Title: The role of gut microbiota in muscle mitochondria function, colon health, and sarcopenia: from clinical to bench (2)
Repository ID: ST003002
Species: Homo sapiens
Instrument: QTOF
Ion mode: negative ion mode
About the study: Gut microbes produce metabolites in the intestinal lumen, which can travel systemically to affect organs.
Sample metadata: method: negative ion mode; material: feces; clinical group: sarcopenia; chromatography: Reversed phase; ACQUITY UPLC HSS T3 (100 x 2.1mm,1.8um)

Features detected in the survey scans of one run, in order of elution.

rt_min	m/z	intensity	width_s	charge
7.73	436.246	7.1e2	3	-
7.73	349.214	4.1e2	3	-
7.73	598.357	4.0e2	2	-
7.74	499.330	9.0e2	3	-
7.74	311.222	5.1e2	8	-
7.74	293.175	4.5e2	7	-
7.74	472.312	3.7e2	2	-
7.74	220.872	3.7e2	3	-
7.74	155.865	3.6e2	10	-
7.74	634.888	3.3e2	13	-
7.74	770.861	3.1e2	4	-
7.75	247.892	3.1e2	7	-
7.77	193.816	4.5e2	6	-
7.77	277.770	3.6e2	6	-
7.77	493.294	2.8e2	14	-
7.78	493.356	1.4e3	4	-
7.78	494.361	7.8e2	3	-
7.78	241.793	6.8e2	39	-
7.78	775.513	5.4e2	2	-
7.78	472.229	4.7e2	3	-
7.78	548.094	3.9e2	2	-
7.78	169.123	3.9e2	3	-
7.78	132.900	3.2e2	3	-
7.79	230.184	5.6e2	31	-
7.79	483.240	3.3e2	2	-
7.80	469.255	5.3e2	4	-
7.80	497.293	3.6e2	11	-
7.82	439.264	3.4e2	4	-
7.82	500.912	2.6e2	6	-
7.82	216.880	1.2e3	48	-
7.83	314.241	3.6e2	3	-
7.83	171.104	3.3e2	10	-
7.83	376.234	3.0e2	2	-
7.84	408.251	4.3e2	2	-
7.84	247.892	3.9e2	6	-
7.85	270.974	4.0e2	9	-
7.86	197.906	1.4e3	46	-
7.86	211.000	3.8e2	5	-
7.86	260.946	3.6e2	5	-
7.86	499.916	3.3e2	6	-
7.87	350.235	5.1e2	3	-
7.87	204.000	2.7e2	3	-
7.87	199.902	5.3e2	42	-
7.88	417.264	6.0e2	2	-
7.88	201.905	3.3e2	9	-
7.89	182.930	4.3e2	11	-
7.89	197.962	3.7e2	24	-
7.89	160.935	3.1e2	6	-
7.90	141.017	1.2e3	79	-
7.90	453.300	4.7e2	2	-
7.90	197.767	3.2e2	3	-
7.91	227.165	1.4e3	50	-
7.92	189.861	3.1e2	4	-
7.92	173.013	2.5e2	3	-
7.92	650.865	3.0e2	13	-
7.93	533.293	3.4e2	3	-
7.94	450.261	1.3e3	4	1
7.94	408.251	1.1e3	3	-
7.94	463.040	1.0e3	7	-
7.96	479.915	1.2e3	4	-
7.96	373.038	8.7e2	4	-
7.96	454.998	5.8e2	4	-
7.96	732.109	3.9e2	2	-
7.96	497.993	3.2e2	2	-
7.97	479.018	7.2e2	4	-
7.97	435.028	6.6e2	3	-
7.97	476.043	4.8e2	4	-
7.97	469.972	3.6e2	3	-
7.97	471.967	3.5e2	2	-
7.97	464.042	3.0e2	3	-
7.97	132.900	8.9e2	5	-
7.97	356.067	5.7e2	4	-
7.97	143.025	3.4e2	2	-
7.98	241.216	1.1e3	8	-
7.98	523.238	9.7e2	8	1
7.98	498.986	6.9e2	5	-
7.98	877.528	5.7e2	5	-
7.98	776.329	4.5e2	2	-
7.98	433.979	4.4e2	2	-
7.98	473.068	4.0e2	4	-
7.99	397.082	7.7e2	5	-
7.99	539.189	3.5e2	7	-
7.99	102.924	3.0e2	10	-
8.00	451.305	4.2e2	3	-
8.01	509.256	3.4e2	5	-
8.01	500.913	2.8e2	5	-
8.02	391.284	5.2e2	3	-
8.03	216.880	1.3e3	17	-
8.03	270.974	3.3e2	5	-
8.04	199.902	5.9e2	16	-
8.04	496.219	4.0e2	4	-
8.05	221.842	6.5e2	8	-
8.05	178.834	3.2e2	2	-
8.05	191.857	2.5e2	5	-
8.06	255.821	1.1e3	9	-
8.06	257.819	1.0e3	16	-
8.06	218.876	8.2e2	18	-
8.07	277.769	3.4e2	5	-
8.07	119.947	3.4e2	5	-
8.07	481.351	3.2e2	2	-
8.07	768.861	3.7e2	28	-
8.08	259.815	4.7e2	6	-
8.08	194.927	3.6e2	6	-
8.08	194.955	2.6e2	4	-
8.09	219.845	1.0e3	17	-
8.09	198.907	4.9e2	6	-
8.09	117.020	4.3e2	13	-
8.09	143.991	3.8e2	5	-
8.09	260.945	3.0e2	3	-
8.10	495.367	6.3e2	3	-
8.10	451.305	4.2e2	2	-
8.10	243.790	4.0e2	18	-
8.10	201.905	3.1e2	7	-
8.10	159.939	3.1e2	11	-
8.11	537.323	4.8e2	12	-
8.11	471.323	4.2e2	2	-
8.11	176.837	3.2e2	3	-
8.11	173.013	3.0e2	7	-
8.11	189.861	2.9e2	5	-
8.11	493.293	2.8e2	2	-
8.12	499.308	9.6e2	6	1
8.12	391.285	5.5e2	3	-
8.12	172.884	4.8e2	18	-
8.13	315.253	1.4e3	4	-
8.13	558.209	3.1e2	3	-
8.14	496.220	6.8e2	4	-
8.14	501.256	4.5e2	2	-
8.14	378.248	4.1e2	2	-
8.14	602.200	3.6e2	4	-
8.15	899.511	7.5e2	3	1
8.15	536.228	6.5e2	4	-
8.15	520.263	5.4e2	4	-
8.16	578.178	3.3e2	2	-
8.17	102.924	3.8e2	11	-
8.17	315.080	2.5e2	6	-
8.17	255.196	2.8e2	8	-
8.19	176.837	3.8e2	5	-
8.20	101.002	4.2e2	20	-
8.21	183.175	5.1e2	51	-
8.21	281.247	3.2e2	17	-
8.21	114.949	2.6e2	3	-
8.22	216.855	3.7e2	6	-
8.22	309.206	2.9e2	2	-
8.22	244.199	4.5e2	17	-
8.22	191.857	2.7e2	4	-
8.23	198.907	5.0e2	5	-
8.23	201.905	3.8e2	8	-
8.23	634.888	3.7e2	22	-
8.23	650.865	3.7e2	19	-
8.24	119.947	4.2e2	5	-
8.24	247.892	4.1e2	14	-
8.24	257.211	3.7e2	8	-
8.25	285.206	6.2e2	3	-
8.26	495.367	4.8e2	2	-
8.26	455.245	4.7e2	5	-
8.27	284.930	3.2e2	9	-
8.28	473.287	6.1e2	3	-
8.29	476.267	1.3e3	4	-
8.29	449.242	7.2e2	3	-
8.29	552.124	4.3e2	2	-
8.29	554.122	4.1e2	2	-
8.31	434.266	1.3e3	4	1
8.31	197.962	4.8e2	7	-
8.31	768.862	3.5e2	15	-
8.33	452.264	1.2e3	4	-
8.33	425.245	1.2e3	3	1
8.34	522.317	1.3e3	4	-
8.34	599.173	4.0e2	3	-
8.34	500.913	3.0e2	5	-
8.34	556.283	3.0e2	4	-
8.35	895.660	1.0e3	3	1
8.35	378.248	6.3e2	3	-
8.35	535.266	5.7e2	3	-
8.35	535.307	5.5e2	4	-
8.35	597.176	5.1e2	3	-
8.35	577.256	3.1e2	3	-
8.35	872.670	3.0e2	2	-
8.35	496.295	2.7e2	4	-
8.36	315.253	1.3e3	3	-
8.36	435.329	1.1e3	4	-
8.36	534.303	8.5e2	4	-
8.36	518.338	8.0e2	5	1
8.36	534.266	7.4e2	3	-
8.36	498.325	6.0e2	3	-
8.36	600.273	3.3e2	3	-
8.36	60.988	2.9e2	5	-
8.36	494.295	6.9e2	6	-
8.36	576.253	4.9e2	5	-
8.36	495.301	4.8e2	4	-
8.37	457.330	1.1e3	4	1
8.39	495.367	6.3e2	3	-
8.40	471.318	5.1e2	4	-
8.40	101.925	3.5e2	10	-
8.41	145.865	3.1e2	3	-
8.41	218.876	6.2e2	17	-
8.41	219.845	6.2e2	17	-
8.41	247.892	2.9e2	4	-
8.41	143.869	2.8e2	5	-
8.42	216.880	9.4e2	17	-
8.42	255.821	6.6e2	15	-
8.42	192.958	5.0e2	36	-
8.42	221.842	3.8e2	10	-
8.44	195.932	4.9e2	17	-
8.45	471.345	7.7e2	3	-
8.46	241.793	6.6e2	17	-
8.46	383.326	5.4e2	3	-
8.46	186.158	3.8e2	7	-
8.46	500.913	2.5e2	5	-
8.46	522.191	9.0e2	4	1
8.47	507.244	6.1e2	3	-
8.47	433.331	5.6e2	7	-
8.47	537.256	5.2e2	7	-
8.48	255.232	6.3e2	7	-
8.49	552.201	6.3e2	3	-
8.49	257.819	6.3e2	16	-
8.49	295.227	4.0e2	2	-
8.51	241.181	8.3e2	53	-
8.51	145.865	2.8e2	5	-
8.52	495.366	4.2e2	2	-
8.53	225.926	1.1e3	16	-
8.53	198.906	4.7e2	14	-
8.54	170.887	5.4e2	17	-
8.54	270.974	3.2e2	6	-
8.56	199.902	6.7e2	15	-
8.56	172.884	4.6e2	15	-
8.56	143.991	3.4e2	8	-
8.56	102.924	4.1e2	26	-
8.56	552.201	3.9e2	3	-
8.56	500.913	3.2e2	7	-
8.56	171.139	3.0e2	4	-
8.57	119.947	3.7e2	9	-
8.57	983.989	3.7e2	70	-
8.59	197.906	1.3e3	16	-
8.60	101.924	3.4e2	4	-
8.60	493.350	3.1e2	2	-
8.61	216.854	4.6e2	17	-
8.61	201.905	4.4e2	15	-
8.61	247.893	3.8e2	7	-
8.62	415.280	4.2e2	3	-
8.63	469.331	7.4e2	3	-
8.63	521.292	7.2e2	7	-
8.64	255.196	4.7e2	15	-
8.65	487.318	5.0e2	3	-
8.65	511.362	4.2e2	2	-
8.66	565.334	4.3e2	2	-
8.66	60.988	3.6e2	19	-
8.67	534.279	6.8e2	5	-
8.67	538.257	4.3e2	5	-
8.68	927.541	9.8e2	4	1
8.68	515.271	5.1e2	3	-
8.68	550.207	3.9e2	2	-
8.70	196.038	3.8e2	3	-
8.71	510.235	6.6e2	6	-
8.71	572.224	2.3e2	4	-
8.72	592.193	4.4e2	5	-
8.74	201.025	7.1e2	43	-
8.74	219.845	3.5e2	12	-
8.75	114.949	3.3e2	19	-
8.76	612.893	2.7e2	8	-
8.77	554.344	1.3e3	4	1
8.77	557.318	1.1e3	3	-
8.77	612.259	4.7e2	4	-
8.77	480.308	3.8e2	2	-
8.78	530.299	5.9e2	5	-
8.79	218.876	6.3e2	21	-
8.80	241.793	5.8e2	18	-
8.80	257.211	1.4e3	31	-
8.80	225.926	9.2e2	18	-
8.80	243.790	3.3e2	7	-
8.81	255.821	4.2e2	16	-
8.82	204.970	3.2e2	17	-
8.83	247.892	3.6e2	9	-
8.84	537.323	6.7e2	7	-
8.84	211.946	6.3e2	14	-
8.84	195.932	4.2e2	13	-
8.84	500.912	2.9e2	6	-
8.85	198.907	3.1e2	9	-
8.87	257.819	3.4e2	14	-
8.88	313.237	1.3e3	3	-
8.88	119.947	4.4e2	14	-
8.89	248.906	2.7e2	2	-
8.90	210.949	6.8e2	15	-
8.90	160.936	4.8e2	55	-
8.90	60.988	3.4e2	8	-
8.90	197.190	4.2e2	38	-
8.92	455.245	8.6e2	5	-
8.92	512.321	4.6e2	2	-
8.93	212.911	3.8e2	26	-
8.94	102.924	4.2e2	3	-
8.95	141.016	1.1e3	77	-
8.95	172.883	3.7e2	6	-
8.95	983.988	2.6e2	5	-
8.95	143.991	3.5e2	20	-
8.95	243.790	3.1e2	3	-
8.97	578.217	5.7e2	5	-
8.98	226.977	3.5e2	6	-
8.98	281.247	3.2e2	4	-
9.02	521.259	1.0e3	5	1
9.02	873.570	7.8e2	3	-
9.02	494.240	4.3e2	3	-
9.02	243.195	3.5e2	3	-
9.03	518.284	2.9e2	3	-
9.04	429.295	3.9e2	7	-
9.04	102.924	3.2e2	7	-
9.07	535.308	3.4e2	15	-
9.08	239.066	3.1e2	3	-
9.10	293.211	6.8e2	4	-
9.10	226.978	2.9e2	6	-
9.15	204.970	3.7e2	12	-
9.16	371.258	6.4e2	2	-
9.16	211.170	4.0e2	4	-
9.17	210.949	3.0e2	7	-
9.17	239.066	2.9e2	3	-
9.19	138.019	3.6e2	7	-
9.20	170.887	2.7e2	5	-
9.20	211.946	3.4e2	9	-
9.24	469.330	2.5e2	2	-
9.25	482.251	3.5e2	10	-
9.26	197.962	6.5e2	121	-
9.26	471.277	3.7e2	2	-
9.27	411.265	1.1e3	3	-
9.27	313.237	7.3e2	4	-
9.27	457.292	5.8e2	4	-
9.27	435.309	5.0e2	3	-
9.27	413.263	4.8e2	3	-
9.28	321.219	6.9e2	4	-
9.28	433.247	3.7e2	2	-
9.29	460.267	6.3e2	3	-
9.29	119.947	4.3e2	16	-
9.30	462.297	1.3e3	4	1
9.32	983.989	3.8e2	22	-
9.35	568.360	1.1e3	4	-
9.35	571.334	9.3e2	5	-
9.35	626.274	5.8e2	5	-
9.35	544.315	4.3e2	6	-
9.35	60.988	3.9e2	20	-
9.35	216.880	3.5e2	6	-
9.35	557.270	2.6e2	3	-
9.36	59.015	9.1e2	17	-
9.36	321.220	5.2e2	2	-
9.37	345.263	1.1e3	4	-
9.37	101.002	5.8e2	80	-
9.37	101.925	4.1e2	73	-
9.37	508.315	2.4e2	4	-
9.38	119.947	3.7e2	12	-
9.40	213.186	1.2e3	26	-
9.40	245.894	9.1e2	17	-
9.40	194.989	3.4e2	10	-
9.42	265.147	3.1e2	4	-
9.44	257.212	7.9e2	3	-
9.44	82.954	2.9e2	4	-
9.45	351.253	1.2e3	3	-
9.45	138.019	3.6e2	5	-
9.46	243.196	4.5e2	3	-
9.49	164.836	2.7e2	2	-
9.49	143.991	3.1e2	4	-
9.49	249.964	2.7e2	5	-
9.50	212.910	4.0e2	21	-
9.51	201.906	7.1e2	42	-
9.52	482.251	4.2e2	4	-
9.53	211.170	9.4e2	3	-
9.53	455.240	4.2e2	8	-
9.53	216.880	2.6e2	5	-
9.55	256.845	3.3e2	5	-
9.56	155.865	5.3e2	141	-
9.58	222.952	3.2e2	7	-
9.59	114.990	2.8e2	5	-
9.60	983.989	3.5e2	32	-
9.62	425.304	5.3e2	3	-
9.63	249.186	1.3e3	3	-
9.63	248.902	2.9e2	3	-
9.64	557.271	4.4e2	6	-
9.66	537.321	5.0e2	9	-
9.67	281.247	4.4e2	12	-
9.69	535.308	1.2e3	5	1
9.69	359.279	7.0e2	3	-
9.69	227.201	5.3e2	15	-
9.69	295.263	4.7e2	11	-
9.70	335.235	4.3e2	4	-
9.71	299.258	1.2e3	3	-
9.71	236.816	3.4e2	9	-
9.71	199.850	2.5e2	3	-
9.74	460.266	1.4e3	4	1
9.74	100.926	1.3e3	120	-
9.74	433.247	5.8e2	4	-
9.74	457.292	5.1e2	6	-
9.74	212.910	4.4e2	16	-
9.74	560.191	8.6e2	2	-
9.74	773.566	7.3e2	3	1
9.75	376.261	1.3e3	4	1
9.75	515.206	5.9e2	4	-
9.77	97.931	6.5e2	112	-
9.77	138.890	3.7e2	6	-
9.79	387.230	4.1e2	2	-
9.79	114.990	3.1e2	3	-
9.80	59.015	8.5e2	3	-
9.80	141.016	5.6e2	7	-
9.80	236.816	3.8e2	2	-
9.80	359.280	3.7e2	2	-
9.81	295.264	6.6e2	8	-
